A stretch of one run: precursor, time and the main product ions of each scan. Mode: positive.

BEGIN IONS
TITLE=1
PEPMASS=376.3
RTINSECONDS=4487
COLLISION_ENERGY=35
341.4 100
316.2 88
139.0 72
334.4 58
345.7 54
359.1 51
165.1 42
167.0 40
225.4 38
151.4 29
277.4 24
153.2 20
357.9 18
243.0 14
194.8 13
END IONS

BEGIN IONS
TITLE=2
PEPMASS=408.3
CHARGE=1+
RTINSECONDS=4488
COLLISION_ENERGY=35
390.4 100
391.4 52
355.4 33
359.4 30
337.4 30
372.2 30
297.2 29
215.1 22
351.5 19
279.7 18
341.2 17
367.0 17
284.9 16
147.0 10
304.2 8
286.8 8
213.1 7
282.8 6
END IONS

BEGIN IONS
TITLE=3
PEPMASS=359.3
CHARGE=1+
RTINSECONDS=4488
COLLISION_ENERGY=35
341.2 100
251.3 6
265.2 4
299.2 4
231.9 4
309.1 3
END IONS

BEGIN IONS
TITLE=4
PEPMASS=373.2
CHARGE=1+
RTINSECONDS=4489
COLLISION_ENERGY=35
355.3 100
354.6 28
265.2 18
281.2 16
327.4 14
311.4 13
330.1 11
337.5 10
295.0 10
201.3 8
279.3 8
180.5 7
325.5 6
110.9 6
229.0 5
259.1 5
197.1 5
356.5 5
217.0 5
155.3 4
332.2 4
188.9 4
END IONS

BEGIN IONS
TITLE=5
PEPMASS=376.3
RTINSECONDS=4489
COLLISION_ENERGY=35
358.6 100
197.1 24
341.3 24
251.0 22
291.4 18
241.0 11
END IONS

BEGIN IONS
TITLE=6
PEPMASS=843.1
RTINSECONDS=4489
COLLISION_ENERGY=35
430.2 100
843.5 50
317.1 22
826.5 18
329.4 12
END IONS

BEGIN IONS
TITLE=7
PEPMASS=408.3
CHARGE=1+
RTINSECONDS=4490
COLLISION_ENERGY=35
390.5 100
253.4 24
287.1 16
367.2 15
362.9 14
341.4 14
355.4 13
372.6 12
283.5 11
373.3 11
356.1 9
223.2 7
336.2 7
352.1 6
359.2 6
391.3 5
184.9 5
393.7 5
289.3 4
243.2 4
348.3 4
323.6 3
END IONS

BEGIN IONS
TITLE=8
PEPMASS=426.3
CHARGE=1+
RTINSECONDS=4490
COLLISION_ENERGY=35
408.4 100
160.2 68
234.2 57
310.0 27
237.1 26
395.7 18
407.4 14
357.2 13
388.3 12
380.6 11
249.4 11
END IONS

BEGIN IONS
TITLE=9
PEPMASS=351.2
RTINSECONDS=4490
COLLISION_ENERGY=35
333.3 100
237.4 46
197.9 39
293.1 35
318.3 24
235.2 19
251.3 19
263.4 16
291.2 14
305.5 11
223.2 11
249.2 10
218.9 9
END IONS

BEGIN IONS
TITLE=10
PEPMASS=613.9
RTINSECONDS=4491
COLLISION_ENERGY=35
574.8 100
595.3 84
326.3 79
421.6 66
446.7 52
360.2 50
289.1 42
266.9 37
317.3 35
342.3 33
516.9 32
233.2 30
560.8 30
450.9 27
536.0 24
511.1 23
553.5 23
498.9 22
469.6 21
483.3 20
567.1 17
251.2 16
END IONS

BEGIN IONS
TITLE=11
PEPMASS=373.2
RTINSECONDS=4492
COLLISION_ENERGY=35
355.2 100
279.5 14
337.3 12
141.1 12
313.2 9
265.1 7
209.2 7
235.1 6
275.3 6
197.2 5
155.1 5
271.3 4
281.2 4
END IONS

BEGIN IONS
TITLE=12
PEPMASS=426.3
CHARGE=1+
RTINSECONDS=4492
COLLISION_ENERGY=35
408.2 100
338.6 29
391.4 22
169.1 21
384.9 18
269.2 15
390.4 14
414.1 13
339.2 12
345.0 12
351.3 11
154.7 11
228.6 9
385.9 8
331.3 7
394.7 6
353.2 6
END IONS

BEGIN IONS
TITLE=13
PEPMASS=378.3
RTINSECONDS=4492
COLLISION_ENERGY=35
360.3 100
361.2 52
342.6 51
144.9 38
156.8 34
197.1 28
337.5 25
123.0 24
302.2 23
169.2 23
329.2 22
341.7 22
307.3 16
191.3 16
127.1 13
216.9 13
266.6 13
253.1 13
128.8 12
225.1 11
343.3 10
115.0 10
END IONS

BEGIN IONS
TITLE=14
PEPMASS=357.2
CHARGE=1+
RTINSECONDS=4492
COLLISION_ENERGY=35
339.3 100
245.2 7
315.9 6
321.1 4
313.2 4
325.9 4
114.8 3
263.3 3
END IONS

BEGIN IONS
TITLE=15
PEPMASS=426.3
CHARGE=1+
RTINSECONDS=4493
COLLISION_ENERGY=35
409.3 100
124.8 79
407.7 67
408.4 67
299.2 57
379.9 50
296.1 49
314.2 39
382.0 27
203.1 15
END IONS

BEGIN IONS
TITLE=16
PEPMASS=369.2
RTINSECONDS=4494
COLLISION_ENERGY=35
207.1 100
309.1 83
351.4 82
327.3 81
281.2 81
295.1 63
297.4 60
289.4 53
223.1 49
337.4 44
253.1 39
255.3 36
213.0 35
241.4 33
283.1 30
271.5 29
156.9 28
211.3 28
221.2 27
208.9 25
239.4 23
335.4 23
END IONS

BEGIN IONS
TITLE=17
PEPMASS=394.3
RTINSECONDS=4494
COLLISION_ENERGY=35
377.3 100
357.9 64
353.3 39
376.4 33
283.4 29
375.7 29
145.8 28
341.4 22
129.7 18
189.2 9
END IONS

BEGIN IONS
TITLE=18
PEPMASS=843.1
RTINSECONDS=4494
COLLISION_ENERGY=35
754.0 100
441.3 71
505.2 65
833.8 63
824.1 53
711.6 42
END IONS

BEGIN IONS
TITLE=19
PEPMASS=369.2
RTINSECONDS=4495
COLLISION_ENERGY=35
281.1 100
351.4 97
327.4 48
241.2 34
225.1 34
211.1 32
255.1 30
325.1 27
295.4 23
198.9 20
210.2 20
275.1 20
118.0 19
269.0 18
322.8 17
309.3 16
253.1 15
277.2 15
209.3 14
291.2 12
284.7 12
149.2 12
END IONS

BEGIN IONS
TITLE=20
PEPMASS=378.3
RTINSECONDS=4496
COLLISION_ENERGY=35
360.2 100
361.1 83
263.2 23
289.1 18
235.0 17
350.1 16
113.0 13
295.0 11
342.8 11
246.1 9
151.2 9
129.0 8
343.6 8
347.4 8
162.9 7
231.5 7
177.2 5
292.1 5
239.0 4
END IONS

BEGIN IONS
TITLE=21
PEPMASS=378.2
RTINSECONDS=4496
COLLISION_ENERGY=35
360.1 100
361.1 81
369.3 58
223.4 29
343.2 25
292.1 24
269.0 22
361.7 22
143.4 22
336.6 19
179.1 19
345.4 14
216.4 13
289.2 12
127.0 11
203.2 11
264.0 10
251.1 10
145.2 10
243.1 10
122.9 10
231.2 9
END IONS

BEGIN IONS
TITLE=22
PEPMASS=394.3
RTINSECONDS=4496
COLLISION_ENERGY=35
331.0 100
376.8 80
376.1 71
385.3 60
289.0 32
173.4 29
341.3 27
377.5 22
END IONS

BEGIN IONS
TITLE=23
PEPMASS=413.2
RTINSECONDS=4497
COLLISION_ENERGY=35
395.3 100
297.0 62
312.9 58
277.4 45
323.1 34
271.0 32
404.8 31
327.0 29
319.3 27
298.0 27
259.0 26
369.7 24
269.3 23
243.1 20
325.4 19
372.1 19
285.2 18
291.0 17
183.0 16
377.4 16
367.3 16
229.0 14
END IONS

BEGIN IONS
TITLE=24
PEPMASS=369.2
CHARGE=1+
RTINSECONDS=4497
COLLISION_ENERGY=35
281.0 100
351.2 92
212.8 44
221.1 41
295.2 36
269.2 33
323.1 28
138.9 27
237.2 27
179.3 26
167.0 26
327.1 26
283.3 26
333.0 25
253.1 24
207.1 24
239.1 22
249.5 19
207.9 19
148.1 18
136.1 18
263.4 16
END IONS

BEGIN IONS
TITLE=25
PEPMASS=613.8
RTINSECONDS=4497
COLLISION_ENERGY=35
595.6 100
596.2 72
571.2 70
553.1 56
321.3 38
459.2 33
464.7 28
330.3 25
594.8 23
405.2 23
END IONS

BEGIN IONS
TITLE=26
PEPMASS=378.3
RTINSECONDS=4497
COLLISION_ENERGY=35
361.1 100
359.8 65
191.2 32
360.5 29
288.9 24
237.2 20
307.4 20
241.7 19
207.1 14
319.4 13
196.1 11
165.1 11
358.1 11
183.2 9
286.7 9
315.1 9
135.0 9
350.3 8
158.0 7
303.1 7
208.0 7
169.3 6
END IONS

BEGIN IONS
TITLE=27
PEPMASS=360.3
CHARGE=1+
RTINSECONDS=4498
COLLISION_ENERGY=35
342.2 100
343.0 49
201.0 25
307.1 25
325.2 23
223.3 18
170.9 17
266.3 16
311.1 14
160.9 14
247.1 14
271.2 14
251.7 13
324.5 12
274.1 11
249.2 10
193.1 9
233.2 8
289.3 8
165.1 8
195.4 6
231.2 6
END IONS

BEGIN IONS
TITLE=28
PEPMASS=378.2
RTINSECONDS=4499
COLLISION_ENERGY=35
361.2 100
360.3 56
274.2 32
342.9 24
151.1 24
197.2 19
111.0 17
328.9 17
285.1 17
290.2 16
189.7 15
288.0 11
185.2 8
263.9 8
137.0 7
173.2 7
123.1 7
191.4 6
288.9 6
183.2 6
129.1 6
343.6 4
END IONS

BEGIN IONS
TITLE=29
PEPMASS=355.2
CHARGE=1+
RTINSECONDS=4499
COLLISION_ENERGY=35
337.3 100
313.9 44
336.6 15
225.0 12
331.5 5
END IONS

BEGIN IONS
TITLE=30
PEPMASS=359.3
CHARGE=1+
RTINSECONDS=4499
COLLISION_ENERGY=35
342.2 100
293.3 48
324.9 33
223.6 31
343.1 31
329.1 27
241.1 23
197.2 23
346.3 21
311.2 19
324.1 16
257.4 16
253.1 13
341.2 12
252.2 11
166.9 11
204.9 11
151.2 11
211.1 10
207.2 10
161.1 10
289.4 8
END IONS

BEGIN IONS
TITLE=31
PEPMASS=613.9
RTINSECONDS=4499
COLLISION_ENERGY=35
365.4 100
595.5 30
553.5 28
315.2 22
454.1 14
569.2 12
END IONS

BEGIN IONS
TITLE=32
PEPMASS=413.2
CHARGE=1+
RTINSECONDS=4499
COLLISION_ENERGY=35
395.2 100
377.3 36
293.4 33
372.1 29
255.2 21
285.2 19
319.4 17
367.2 15
265.4 13
311.4 13
269.2 12
268.2 12
295.0 11
283.4 11
257.4 9
271.3 8
396.7 8
313.3 7
214.1 7
314.1 7
226.1 5
297.2 5
END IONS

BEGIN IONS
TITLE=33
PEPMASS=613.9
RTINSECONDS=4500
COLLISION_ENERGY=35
577.3 100
305.9 79
604.1 79
435.3 76
594.3 76
343.3 72
553.4 72
507.3 62
414.2 54
525.9 50
568.2 49
425.1 45
459.3 44
447.3 39
286.2 34
413.5 32
522.1 30
599.6 27
566.5 25
455.2 25
519.0 25
570.7 22
END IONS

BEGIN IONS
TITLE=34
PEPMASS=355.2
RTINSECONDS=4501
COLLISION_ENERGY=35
337.2 100
313.8 41
331.6 7
295.3 4
319.2 4
314.4 3
END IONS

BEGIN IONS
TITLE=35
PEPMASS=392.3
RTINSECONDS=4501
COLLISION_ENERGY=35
356.6 100
343.3 97
374.3 73
167.0 69
279.8 57
375.0 42
150.0 29
355.8 29
168.0 27
157.4 23
339.2 22
273.1 19
260.4 18
141.2 18
279.1 17
240.8 13
199.1 10
348.1 10
261.7 8
144.9 8
147.0 6
128.0 5
END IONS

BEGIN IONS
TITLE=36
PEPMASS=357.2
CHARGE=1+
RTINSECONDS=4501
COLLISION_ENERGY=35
339.2 100
245.7 6
327.5 6
207.4 4
316.0 4
311.5 3
END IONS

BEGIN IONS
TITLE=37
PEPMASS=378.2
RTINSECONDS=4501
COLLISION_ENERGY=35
360.3 100
361.2 95
194.8 82
357.4 59
147.1 58
150.8 53
135.1 47
277.2 47
114.9 47
156.8 47
213.0 46
336.7 46
283.9 44
325.1 41
215.8 40
225.4 38
338.6 38
154.9 33
111.2 32
378.0 29
127.0 21
115.8 20
END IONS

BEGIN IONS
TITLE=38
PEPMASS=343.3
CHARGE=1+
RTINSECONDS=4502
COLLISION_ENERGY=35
325.3 100
307.3 3
END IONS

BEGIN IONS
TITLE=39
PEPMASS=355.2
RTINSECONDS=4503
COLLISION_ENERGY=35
337.3 100
313.8 17
319.1 3
END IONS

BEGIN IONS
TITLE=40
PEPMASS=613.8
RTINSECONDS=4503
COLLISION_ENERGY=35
565.4 100
472.0 80
595.2 74
356.2 51
596.5 35
557.2 29
439.1 23
559.1 23
END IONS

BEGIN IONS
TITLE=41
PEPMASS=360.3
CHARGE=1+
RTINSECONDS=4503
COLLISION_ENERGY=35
342.3 100
343.2 39
223.0 19
219.2 18
324.9 17
293.2 16
257.2 13
329.2 11
311.1 11
195.2 10
266.4 10
241.1 9
275.3 9
249.1 8
265.4 8
235.1 8
251.0 7
303.1 7
252.1 6
247.4 6
197.3 6
199.1 5
END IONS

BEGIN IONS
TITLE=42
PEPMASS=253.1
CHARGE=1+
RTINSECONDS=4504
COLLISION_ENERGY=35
150.9 100
253.2 52
235.1 48
238.1 23
225.1 18
167.1 17
128.8 16
211.1 16
153.0 14
217.3 11
195.2 10
152.0 9
168.9 7
236.1 6
102.8 5
145.0 5
189.2 5
156.9 5
197.3 5
130.1 4
226.1 4
232.0 3
END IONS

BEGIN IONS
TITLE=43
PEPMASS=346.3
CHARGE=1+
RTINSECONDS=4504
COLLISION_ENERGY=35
328.1 100
329.2 66
310.8 53
241.2 48
275.2 39
293.2 36
239.1 27
235.1 24
297.1 24
129.1 18
253.3 16
254.7 15
177.3 13
161.2 12
251.2 11
141.1 11
217.3 11
211.1 10
240.1 10
113.1 10
215.2 10
185.2 9
END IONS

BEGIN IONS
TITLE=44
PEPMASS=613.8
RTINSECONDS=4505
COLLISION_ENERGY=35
587.0 100
577.3 69
485.3 50
483.9 50
583.5 47
309.5 47
497.2 35
325.1 32
594.9 32
347.3 29
572.3 28
339.2 27
382.1 25
362.1 25
391.0 23
472.5 23
348.9 18
597.3 18
399.4 18
554.7 18
328.6 14
525.5 12
END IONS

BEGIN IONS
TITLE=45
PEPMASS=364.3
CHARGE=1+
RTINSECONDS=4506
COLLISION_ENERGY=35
346.1 100
232.3 39
328.7 34
153.0 33
183.1 29
347.2 27
277.1 24
155.1 24
161.0 21
199.3 20
249.8 20
279.3 18
120.8 18
320.6 17
355.4 15
137.0 13
156.9 12
332.8 11
211.4 8
147.1 8
219.3 8
308.1 8
END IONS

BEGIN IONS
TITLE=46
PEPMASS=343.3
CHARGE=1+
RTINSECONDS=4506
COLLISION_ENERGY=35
325.2 100
307.3 4
END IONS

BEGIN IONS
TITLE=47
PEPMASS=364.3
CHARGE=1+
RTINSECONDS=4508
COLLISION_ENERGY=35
346.1 100
347.1 40
277.4 36
147.2 27
113.0 24
323.0 24
355.6 22
126.9 21
193.3 21
133.1 17
328.7 17
163.3 16
315.4 15
177.2 14
134.8 13
340.3 13
137.0 13
125.2 13
249.2 13
149.0 12
235.3 10
328.1 9
END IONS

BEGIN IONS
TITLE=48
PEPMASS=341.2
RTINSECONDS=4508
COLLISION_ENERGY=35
323.3 100
247.2 4
END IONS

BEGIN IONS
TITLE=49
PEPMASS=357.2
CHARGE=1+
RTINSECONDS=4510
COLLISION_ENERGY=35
341.2 100
251.1 17
260.2 5
133.0 5
147.1 4
323.1 4
328.1 3
247.2 3
END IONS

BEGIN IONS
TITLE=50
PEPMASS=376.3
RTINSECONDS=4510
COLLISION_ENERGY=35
341.2 100
358.0 71
358.9 27
161.1 19
326.8 15
313.3 14
345.0 13
287.3 10
332.3 10
335.1 10
299.2 10
220.0 9
330.4 9
218.8 9
223.1 8
277.3 8
190.9 8
213.3 8
361.2 8
211.3 5
195.1 5
309.4 5
END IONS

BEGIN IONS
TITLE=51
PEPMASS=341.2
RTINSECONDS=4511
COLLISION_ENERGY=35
323.2 100
247.1 4
287.3 3
305.2 3
END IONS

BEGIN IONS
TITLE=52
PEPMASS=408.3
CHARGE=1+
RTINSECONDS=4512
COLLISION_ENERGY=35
390.5 100
213.0 13
265.2 11
372.8 11
271.3 11
391.3 11
241.2 10
354.7 8
377.2 8
362.3 8
243.1 7
350.1 7
250.1 6
256.3 6
283.3 6
236.3 5
289.0 5
355.5 5
401.6 4
281.2 4
364.1 4
359.4 4
END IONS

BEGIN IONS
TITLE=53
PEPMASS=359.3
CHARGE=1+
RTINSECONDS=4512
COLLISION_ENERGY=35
341.4 100
255.0 17
251.3 12
265.3 12
323.3 8
258.3 7
185.8 7
156.9 5
324.1 3
175.0 3
END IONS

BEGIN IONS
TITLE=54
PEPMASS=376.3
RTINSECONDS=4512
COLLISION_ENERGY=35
341.2 100
359.1 72
358.3 54
313.1 23
200.9 20
193.1 16
326.7 14
311.2 13
291.2 13
345.0 12
208.6 8
143.2 8
265.8 7
171.1 6
300.8 6
327.4 6
285.1 6
156.8 6
163.1 6
273.2 5
215.3 5
115.0 5
END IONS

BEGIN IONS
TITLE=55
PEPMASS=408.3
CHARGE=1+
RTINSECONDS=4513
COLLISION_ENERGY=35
390.3 100
355.3 42
391.1 23
372.8 19
364.0 16
341.3 12
337.4 11
359.1 11
311.2 11
268.2 11
320.5 10
265.1 10
199.1 9
285.4 9
323.4 9
329.3 8
296.9 7
282.3 7
334.5 7
171.0 7
318.2 6
362.2 6
END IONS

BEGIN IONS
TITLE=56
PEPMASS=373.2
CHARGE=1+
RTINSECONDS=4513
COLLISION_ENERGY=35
355.2 100
337.2 46
327.1 43
342.2 33
313.4 27
240.5 24
354.4 23
217.2 23
157.2 22
279.2 19
281.5 18
180.1 18
271.2 17
316.7 10
311.5 9
182.8 7
118.2 5
257.0 5
END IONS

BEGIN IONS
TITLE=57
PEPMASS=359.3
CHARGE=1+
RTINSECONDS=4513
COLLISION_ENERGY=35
341.2 100
251.3 19
247.3 6
323.4 5
310.3 5
265.3 4
110.9 4
318.1 4
270.3 4
342.1 3
END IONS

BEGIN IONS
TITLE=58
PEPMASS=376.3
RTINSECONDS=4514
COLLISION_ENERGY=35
359.3 100
358.2 65
341.3 51
321.2 22
213.2 21
253.3 17
209.4 16
311.1 16
183.0 15
299.6 15
137.9 14
345.1 14
315.8 14
275.8 13
167.0 13
168.9 12
210.7 12
126.1 11
155.2 10
340.3 10
332.3 9
298.0 9
END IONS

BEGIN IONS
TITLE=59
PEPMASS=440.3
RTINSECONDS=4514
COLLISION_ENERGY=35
421.9 100
422.6 27
398.9 25
383.7 17
423.5 17
261.3 16
284.2 14
135.1 13
213.1 12
380.5 11
372.6 10
406.1 10
353.4 10
199.3 9
387.1 9
383.0 7
361.2 7
404.0 7
405.3 7
409.2 7
358.5 6
203.1 4
END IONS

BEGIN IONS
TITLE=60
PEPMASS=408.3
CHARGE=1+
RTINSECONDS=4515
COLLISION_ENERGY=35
355.1 100
129.0 47
286.9 43
390.5 41
371.4 39
337.2 33
259.3 31
325.3 29
273.2 21
277.2 17
346.3 14
391.4 12
323.6 10
264.1 8
179.4 7
END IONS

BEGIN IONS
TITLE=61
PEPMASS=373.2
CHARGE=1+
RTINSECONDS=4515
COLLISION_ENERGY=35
355.1 100
288.3 55
265.3 51
150.9 45
342.1 45
189.3 42
233.0 41
356.1 37
335.4 37
297.2 35
243.2 34
328.8 33
165.2 32
239.0 28
257.1 25
173.2 21
253.3 20
167.0 13
170.9 12
269.4 12
187.2 7
END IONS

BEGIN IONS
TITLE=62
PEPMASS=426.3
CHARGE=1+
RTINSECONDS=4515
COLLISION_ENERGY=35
408.3 100
328.8 28
377.4 25
332.6 14
367.9 11
390.2 11
337.2 11
409.1 11
397.5 10
359.3 10
395.4 10
326.4 10
281.2 10
391.2 8
286.3 8
255.3 8
339.5 7
354.4 7
365.4 7
268.3 6
244.8 5
193.1 4
END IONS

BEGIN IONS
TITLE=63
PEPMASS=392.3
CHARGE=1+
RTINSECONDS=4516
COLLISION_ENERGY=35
149.0 100
343.4 92
149.8 67
280.0 49
361.2 27
166.7 19
261.2 17
374.2 16
339.3 15
157.1 14
330.5 14
219.3 14
351.0 13
167.7 12
151.1 12
342.7 12
242.6 11
375.0 11
357.3 8
326.3 6
END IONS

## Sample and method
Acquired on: LTQ-FT (Thermo Fisher Scientific)
Sample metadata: a blank or control run
Data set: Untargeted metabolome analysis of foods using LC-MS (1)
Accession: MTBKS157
